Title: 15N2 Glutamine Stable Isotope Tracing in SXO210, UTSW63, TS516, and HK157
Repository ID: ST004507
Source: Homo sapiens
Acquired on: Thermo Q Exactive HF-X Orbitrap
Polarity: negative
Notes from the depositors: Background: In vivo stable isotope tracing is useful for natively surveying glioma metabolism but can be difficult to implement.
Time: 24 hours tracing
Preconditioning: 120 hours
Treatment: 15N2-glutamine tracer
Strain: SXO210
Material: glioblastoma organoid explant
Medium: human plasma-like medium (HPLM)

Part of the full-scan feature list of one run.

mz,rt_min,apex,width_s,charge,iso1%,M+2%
94.981,3.23,5.6e7,5,-,-,-
114.936,3.25,3.0e6,7,-,-,-
94.981,3.29,5.7e7,5,-,-,-
270.101,3.30,1.6e6,88,-,-,-
94.981,3.32,5.5e7,5,-,-,-
248.080,3.32,7.6e6,38,-,-,-
155.002,3.34,1.4e7,35,-,-,-
101.061,3.34,4.6e6,22,1,6,-
114.936,3.38,4.0e6,19,-,-,-
94.981,3.40,5.5e7,6,-,-,-
172.958,3.40,3.9e6,41,-,-,-
121.031,3.42,5.5e6,27,-,-,-
135.971,3.42,1.7e6,19,-,-,-
171.102,3.42,1.4e6,23,-,-,-
94.981,3.44,5.6e7,5,-,-,-
96.977,3.44,1.7e6,16,-,-,-
248.080,3.46,1.1e8,6,2,29,-
255.088,3.48,9.0e6,11,2,24,-
262.095,3.48,1.4e6,14,2,41,-
94.981,3.49,5.2e7,7,-,-,-
249.078,3.49,1.0e7,10,2,23,-
137.940,3.49,8.0e6,13,-,-,-
242.176,3.49,4.2e6,9,1,13,-
497.167,3.49,3.2e6,10,1,31,8
184.002,3.49,1.8e6,8,-,-,-
94.981,3.51,4.5e7,5,-,-,-
241.084,3.51,9.6e6,8,1,8,-
116.934,3.51,1.6e6,33,-,-,-
464.314,3.51,1.1e6,13,1,24,-
241.072,3.53,3.3e7,8,2,25,-
242.070,3.53,2.8e6,7,2,25,-
480.309,3.53,1.3e6,10,1,25,-
248.153,3.53,1.1e6,9,-,-,-
131.071,3.55,1.0e7,6,1,6,3
76.970,3.55,7.4e6,10,-,-,-
234.064,3.55,5.5e6,7,2,25,-
247.072,3.55,4.2e6,7,2,24,-
115.040,3.55,4.0e6,10,1,6,-
228.160,3.55,2.3e6,6,1,15,-
463.265,3.55,1.9e6,6,2,50,-
173.082,3.55,1.9e6,11,-,-,-
283.043,3.55,1.2e6,8,2,25,-
94.981,3.57,4.5e7,5,-,-,-
475.161,3.57,2.1e6,8,1,29,-
157.050,3.57,1.5e6,7,-,-,-
189.040,3.57,1.5e6,6,-,-,-
196.065,3.57,1.4e6,17,-,-,-
171.066,3.57,1.4e6,8,-,-,-
240.064,3.57,1.2e6,7,2,23,-
619.289,3.57,1.2e6,8,1,30,-
462.257,3.57,1.1e6,6,2,55,-
214.145,3.59,4.6e6,7,1,9,-
599.320,3.59,3.3e6,7,1,31,7
258.035,3.59,2.0e6,7,2,34,-
185.082,3.59,1.2e6,15,1,15,-
163.061,3.61,3.9e6,49,1,4,-
451.225,3.61,2.6e6,17,1,30,4
522.284,3.61,1.5e6,7,1,29,-
353.049,3.63,3.7e6,10,1,22,3
524.299,3.63,1.6e6,7,1,29,-
146.908,3.63,1.1e6,21,-,-,-
111.020,3.65,6.6e6,14,-,-,-
111.020,3.68,6.3e6,14,1,3,-
121.030,3.72,3.3e6,6,-,-,-
76.970,3.76,1.3e6,7,-,-,-
101.061,3.78,4.4e6,15,-,-,-
126.017,3.78,1.3e6,165,-,-,-
73.030,3.82,1.5e6,8,-,-,-
73.029,3.86,1.5e6,26,-,-,-
126.017,3.86,1.1e6,6,-,-,-
76.970,3.88,1.3e6,23,-,-,-
94.981,3.95,7.0e6,6,-,-,-
163.061,3.95,1.7e6,14,-,-,-
119.035,3.99,3.9e6,39,-,-,-
101.061,4.03,4.3e6,9,-,-,-
337.133,4.05,1.6e6,19,1,14,5
121.029,4.07,5.2e6,35,-,-,-
101.061,4.17,4.4e6,9,-,-,-
133.992,4.24,3.6e6,5,-,-,-
163.061,4.26,1.7e6,55,-,-,-
133.992,4.30,4.6e6,9,1,3,4
101.061,4.32,4.4e6,13,-,-,-
126.017,4.32,1.3e6,30,-,-,-
121.030,4.34,2.6e6,5,-,-,-
73.030,4.34,1.4e6,8,-,-,-
94.981,4.38,7.6e6,10,-,-,-
87.045,4.38,1.6e6,14,-,-,-
126.017,4.48,1.2e6,6,-,-,-
126.017,4.50,1.3e6,16,-,-,-
134.047,4.53,5.6e6,9,1,5,-
101.061,4.57,4.5e6,16,-,-,-
121.029,4.57,2.2e6,3,-,-,-
326.110,4.59,1.3e6,13,-,-,-
134.047,4.63,6.2e6,10,-,-,-
101.061,4.65,4.3e6,5,-,-,-
119.035,4.71,4.8e6,6,-,-,-
101.061,4.71,4.5e6,6,-,-,-
119.035,4.75,5.2e6,9,-,-,-
186.113,4.75,4.1e6,7,1,9,-
112.052,4.75,1.4e6,9,1,4,-
110.976,4.77,2.6e6,3,-,-,-
110.976,4.80,7.6e6,5,-,-,-
94.981,4.80,7.3e6,27,-,-,-
101.061,4.80,4.5e6,10,-,-,-
137.035,4.82,3.6e6,8,1,5,-
82.954,4.82,2.4e6,6,-,-,-
126.017,4.84,1.1e6,38,-,-,-
73.029,4.86,1.3e6,8,-,-,-
243.062,4.88,1.3e6,3,-,-,-
126.017,4.88,1.2e6,7,-,-,-
101.061,4.90,4.3e6,5,-,-,-
82.954,4.90,2.1e6,9,-,-,-
110.976,4.92,1.3e7,9,1,1,4
121.030,4.94,2.8e6,5,-,-,-
309.101,4.94,1.3e6,8,1,11,-
243.062,4.96,6.8e6,6,1,8,1
94.981,4.96,6.3e6,15,-,-,-
119.035,4.98,6.3e6,13,-,-,-
111.020,4.98,1.4e6,8,1,4,-
279.039,4.98,1.4e6,9,1,10,33
166.054,5.00,3.7e6,87,-,-,-
172.958,5.00,3.3e6,5,-,-,-
121.029,5.00,3.0e6,7,-,-,-
232.924,5.00,1.4e6,6,-,-,-
165.019,5.02,9.5e6,91,-,-,-
135.031,5.02,4.0e6,3,-,-,-
135.031,5.06,2.2e7,3,-,-,-
73.030,5.06,1.3e6,8,1,3,-
119.035,5.09,5.7e6,5,-,-,-
94.981,5.09,5.3e6,7,-,-,-
101.061,5.09,4.4e6,14,-,-,-
121.030,5.09,2.5e6,7,-,-,-
135.031,5.13,3.0e7,7,1,5,-
293.051,5.13,1.6e6,9,1,12,-
101.061,5.15,4.0e6,5,-,-,-
155.002,5.17,3.3e6,27,-,-,-
172.958,5.17,1.5e6,5,-,-,-
87.045,5.17,1.2e6,10,-,-,-
94.981,5.19,4.8e6,6,-,-,-
119.035,5.23,6.2e6,5,-,-,-
115.040,5.23,1.7e6,9,1,5,-
94.981,5.25,4.6e6,6,-,-,-
101.061,5.25,4.1e6,5,-,-,-
119.035,5.27,7.0e6,5,-,-,-
106.041,5.27,1.5e6,5,-,-,-
87.009,5.31,1.8e6,5,1,2,-
94.981,5.35,4.6e6,9,-,-,-
87.009,5.36,1.4e6,7,-,-,-
119.035,5.38,7.7e6,8,-,-,-
141.017,5.42,4.8e6,48,-,-,-
101.061,5.42,4.1e6,10,-,-,-
119.035,5.44,7.9e6,9,-,-,-
121.029,5.50,2.3e6,21,-,-,-
155.002,5.54,3.0e6,7,-,-,-
73.029,5.58,1.1e6,8,-,-,-
119.035,5.62,8.8e6,9,-,-,-
101.061,5.62,3.9e6,5,-,-,-
164.072,5.64,2.9e6,10,1,9,-
101.061,5.66,3.9e6,7,-,-,-
141.017,5.70,7.2e6,17,-,-,-
121.030,5.75,2.0e6,5,-,-,-
130.087,5.79,5.2e6,5,1,5,-
101.061,5.79,3.9e6,12,-,-,-
267.073,5.81,1.1e7,10,1,10,1
130.087,5.83,5.1e6,9,1,5,-
197.852,5.91,1.2e6,6,-,-,-
146.966,5.94,2.1e7,7,-,-,-
141.017,5.94,1.0e7,15,-,-,-
195.855,5.94,1.9e6,6,-,-,-
197.852,6.00,2.6e6,7,1,6,26
222.874,6.00,2.5e6,7,-,-,-
224.871,6.00,2.3e6,7,1,9,34
217.003,6.00,1.7e6,9,-,-,-
209.949,6.00,1.7e6,7,1,13,13
243.899,6.00,1.2e6,8,-,-,-
119.035,6.02,1.1e7,5,-,-,-
155.002,6.02,2.4e6,9,-,-,-
146.966,6.04,2.2e7,10,1,0,1
141.017,6.06,1.3e7,14,-,-,-
156.991,6.06,3.6e6,5,-,-,-
119.035,6.08,1.2e7,7,1,4,-
217.003,6.12,2.2e6,8,-,-,-
89.024,6.18,1.3e6,6,-,-,-
101.061,6.20,3.1e6,12,-,-,-
89.024,6.20,2.7e6,5,-,-,-
141.017,6.22,1.3e7,3,1,0,-
119.035,6.22,1.2e7,34,-,-,-
217.003,6.23,2.5e6,6,-,-,-
89.024,6.25,3.7e7,6,-,-,-
89.024,6.27,6.3e7,5,-,-,-
101.061,6.27,2.7e6,12,-,-,-
89.024,6.31,1.0e8,3,1,0,1
89.024,6.33,1.1e8,5,1,0,1
187.042,6.33,4.3e7,7,1,6,1
186.045,6.33,1.0e7,8,1,5,26
90.028,6.33,3.5e6,9,-,-,-
141.017,6.35,1.4e7,30,-,-,-
89.024,6.37,8.3e7,3,1,0,1
89.024,6.39,6.6e7,3,-,-,-
121.030,6.51,1.8e6,5,-,-,-
151.026,6.52,1.1e7,7,1,5,-
151.026,6.56,8.9e6,7,1,6,-
89.024,6.58,1.6e7,12,-,-,-
217.003,6.60,3.9e6,22,-,-,-
156.991,6.64,3.6e6,5,1,4,-
119.035,6.66,1.1e7,14,-,-,-
114.056,6.66,1.4e6,9,1,6,-
121.029,6.68,2.0e6,7,-,-,-
116.072,6.68,1.8e6,5,1,5,-
141.017,6.70,1.3e7,14,-,-,-
127.001,6.70,1.6e6,12,1,4,-
89.024,6.74,7.5e6,5,-,-,-
128.035,6.76,5.5e6,5,1,5,1
89.024,6.78,7.0e6,6,-,-,-
127.001,6.80,1.9e6,5,-,-,-
237.091,6.80,1.8e6,6,1,8,4
128.035,6.82,6.7e6,6,1,4,1
89.025,6.83,6.1e6,5,-,-,-
141.017,6.89,1.4e7,23,-,-,-
119.035,6.89,1.1e7,14,-,-,-
156.991,6.89,4.0e6,38,-,-,-
217.003,6.89,3.9e6,17,-,-,-
119.035,6.93,1.0e7,6,-,-,-
89.025,6.93,5.4e6,5,-,-,-
121.030,6.93,1.9e6,5,-,-,-
121.029,7.01,2.4e6,7,-,-,-
89.025,7.05,5.0e6,6,-,-,-
127.001,7.07,1.2e6,10,-,-,-
89.025,7.08,4.8e6,8,-,-,-
101.061,7.08,2.2e6,13,-,-,-
141.017,7.20,9.6e6,6,-,-,-
166.022,7.26,1.5e6,13,-,-,-
119.035,7.28,1.1e7,16,-,-,-
94.981,7.30,1.7e6,5,-,-,-
172.958,7.33,4.9e6,13,-,-,-
94.981,7.33,2.2e6,5,-,-,-
119.035,7.37,1.1e7,5,-,-,-
94.981,7.41,2.7e6,6,-,-,-
170.833,7.41,1.7e6,10,1,7,-
139.984,7.43,1.3e6,6,1,16,10
155.002,7.45,8.5e6,25,-,-,-
94.981,7.45,2.8e6,3,-,-,-
121.029,7.47,7.0e6,21,-,-,-
172.830,7.49,1.3e6,13,1,11,40
165.019,7.51,3.3e7,21,1,8,-
172.958,7.51,5.9e6,10,-,-,-
170.833,7.51,2.9e6,6,-,-,-
200.023,7.51,1.6e6,7,-,-,-
168.836,7.51,1.6e6,10,-,-,-
208.934,7.53,3.5e6,9,-,-,-
187.097,7.55,1.9e6,8,1,13,-
121.030,7.57,9.3e6,6,-,-,-
119.035,7.58,1.0e7,8,-,-,-
170.997,7.60,3.5e6,8,1,4,4
88.040,7.60,2.1e6,3,-,-,-
172.958,7.62,6.2e6,10,-,-,-
154.947,7.62,1.3e6,23,-,-,-
287.052,7.64,1.1e6,8,1,11,-
283.113,7.66,1.1e6,7,1,11,-
167.021,7.68,2.8e7,3,1,5,1
121.029,7.68,1.3e7,10,1,1,-
94.981,7.68,4.5e6,14,-,-,-
245.043,7.68,3.9e6,5,1,5,2
130.062,7.68,3.4e6,9,1,5,6
242.080,7.68,1.8e6,9,1,9,-
316.116,7.68,1.7e6,9,1,12,-
335.049,7.70,5.3e6,7,1,10,-
118.051,7.70,2.0e6,7,1,3,-
101.061,7.72,3.1e6,11,-,-,-
167.021,7.74,2.4e7,8,1,6,1
94.981,7.74,3.5e6,3,-,-,-
88.040,7.76,6.8e6,14,1,2,-
96.970,7.78,1.1e7,5,1,1,39
170.833,7.78,7.5e6,6,-,-,-
80.917,7.78,2.6e6,5,-,-,-
174.829,7.78,1.4e6,6,-,-,-
252.884,7.78,1.1e6,5,-,-,-
165.019,7.79,1.2e8,11,1,8,-
121.029,7.79,2.8e7,7,1,6,-
215.033,7.79,9.3e6,7,1,6,38
168.836,7.79,4.9e6,5,-,-,-
172.830,7.79,4.0e6,6,-,-,-
78.919,7.79,2.3e6,5,-,-,-
208.934,7.81,1.8e7,9,-,-,-
89.024,7.81,8.4e6,5,1,4,-
96.970,7.83,1.4e7,11,1,1,31
137.024,7.83,1.7e6,5,1,6,-
106.041,7.83,1.4e6,7,-,-,-
75.009,7.85,1.8e6,10,-,-,-
87.009,7.85,1.3e6,13,-,-,-
70.946,7.87,1.6e6,8,-,-,-
72.943,7.87,1.4e6,8,-,-,-
117.019,7.89,2.1e6,9,-,-,-
94.990,7.89,2.0e6,10,-,-,-
102.020,7.89,1.7e6,11,-,-,-
88.004,7.89,1.4e6,15,1,13,-
89.024,7.91,1.1e7,7,-,-,-
124.007,7.91,6.3e6,7,1,2,4
232.924,7.91,2.9e6,9,-,-,-
286.912,7.91,2.7e6,10,-,-,-
288.909,7.91,1.1e6,10,-,-,-
92.928,7.93,9.4e6,5,-,-,-
258.921,7.93,4.6e6,7,-,-,-
198.954,7.93,2.9e6,11,-,-,-
312.908,7.93,2.3e6,13,1,20,42
128.035,7.93,1.9e6,10,1,7,-
252.941,7.93,1.6e6,11,-,-,-
110.899,7.93,1.5e6,16,-,-,-
121.031,7.93,1.1e6,6,-,-,-
276.931,7.93,1.1e6,15,-,-,-
145.062,7.95,2.5e7,8,1,4,1
208.934,7.95,1.8e7,10,-,-,-
94.925,7.95,6.7e6,7,-,-,-
330.919,7.95,5.0e6,7,1,18,41
377.085,7.95,3.4e6,8,1,14,29
108.902,7.95,2.4e6,15,-,-,-
308.098,7.95,1.6e6,6,-,-,-
329.922,7.95,1.2e6,7,-,-,-
257.924,7.95,1.1e6,7,-,-,-
121.029,7.97,5.6e7,5,-,-,-
155.002,7.97,8.7e6,7,-,-,-
210.931,7.97,7.8e6,19,-,-,-
130.957,7.97,6.4e6,8,-,-,-
132.954,7.97,2.5e6,6,-,-,-
173.082,7.97,2.1e6,6,-,-,-
209.934,7.97,1.8e6,18,1,14,36
132.868,7.97,1.4e6,9,-,-,-
96.970,7.98,1.2e7,10,-,-,-
170.833,7.98,6.7e6,7,1,6,48
168.836,7.98,4.3e6,8,-,-,-
164.979,7.98,2.7e6,6,-,-,-
167.024,7.98,1.6e6,3,-,-,-
174.829,7.98,1.5e6,8,-,-,-
165.016,8.00,1.5e6,10,-,-,-
165.057,8.00,1.4e6,6,-,-,-
323.037,8.02,2.2e6,10,1,11,11
155.002,8.04,1.1e7,14,1,3,1
89.024,8.04,5.7e6,10,-,-,-
121.029,8.08,4.2e7,8,-,-,-
101.061,8.08,2.8e6,14,1,7,-
74.025,8.08,1.2e6,3,-,-,-
164.980,8.10,2.1e6,7,1,12,-
106.041,8.10,1.4e6,7,-,-,-
172.958,8.14,4.0e6,10,-,-,-
131.046,8.16,1.0e7,9,1,3,-
165.014,8.16,2.2e6,5,-,-,-
74.025,8.17,6.2e7,5,-,-,-
232.924,8.19,1.9e6,9,-,-,-
106.041,8.19,1.8e6,7,-,-,-
286.912,8.19,1.8e6,9,-,-,-
165.019,8.21,3.4e8,24,1,9,1
74.025,8.21,8.8e7,6,1,1,-
121.029,8.21,8.1e7,11,1,6,-
172.958,8.21,5.5e6,11,-,-,-
94.981,8.21,4.0e6,24,-,-,-
154.947,8.21,1.1e6,19,-,-,-
93.034,8.23,1.5e6,18,-,-,-
74.025,8.25,8.6e7,5,1,1,-
165.023,8.25,2.5e6,17,-,-,-
165.023,8.27,1.8e6,56,-,-,-
74.025,8.29,4.7e7,6,-,-,-
104.035,8.29,2.4e6,9,-,-,-
121.029,8.31,5.8e7,5,-,-,-
214.048,8.31,2.1e6,9,-,-,-
165.015,8.31,1.9e6,39,-,-,-
74.025,8.33,3.7e7,5,-,-,-
165.059,8.33,2.4e6,10,-,-,-
346.056,8.35,1.9e6,9,-,-,-
119.035,8.36,1.1e7,5,-,-,-
94.981,8.36,3.2e6,7,-,-,-
242.080,8.36,1.5e6,10,1,5,-
165.019,8.40,1.9e8,7,-,-,-
306.076,8.46,8.6e6,11,1,10,5
101.061,8.46,3.2e6,15,-,-,-
128.035,8.46,2.4e6,14,1,6,-
146.046,8.50,3.1e7,8,1,0,1
102.056,8.50,2.2e6,7,1,3,-
147.049,8.50,1.4e6,8,1,14,-
101.061,8.55,2.9e6,15,-,-,-
121.029,8.57,4.4e7,10,-,-,-
74.025,8.57,8.1e6,7,-,-,-
160.061,8.59,3.8e6,8,1,7,-
132.030,8.65,2.3e6,7,1,5,-
141.017,8.67,2.6e6,57,-,-,-
165.019,8.69,1.8e8,11,1,0,-
74.025,8.73,5.5e6,12,-,-,-
329.030,8.73,3.8e6,12,1,11,-
164.011,8.75,1.2e6,14,-,-,-
119.035,8.78,1.1e7,15,-,-,-
164.980,8.78,2.3e6,3,-,-,-
188.056,8.78,1.0e6,8,1,9,-
165.019,8.84,2.9e8,22,1,9,-
121.029,8.84,6.5e7,5,1,7,-
119.035,8.90,1.1e7,5,-,-,-
74.025,8.90,3.8e6,9,-,-,-
275.125,8.90,2.0e6,9,1,12,-
140.012,8.90,1.5e6,13,-,-,-
239.077,8.92,3.9e6,9,1,9,-
179.056,8.94,6.3e6,9,1,6,-
94.981,8.94,2.2e6,7,-,-,-
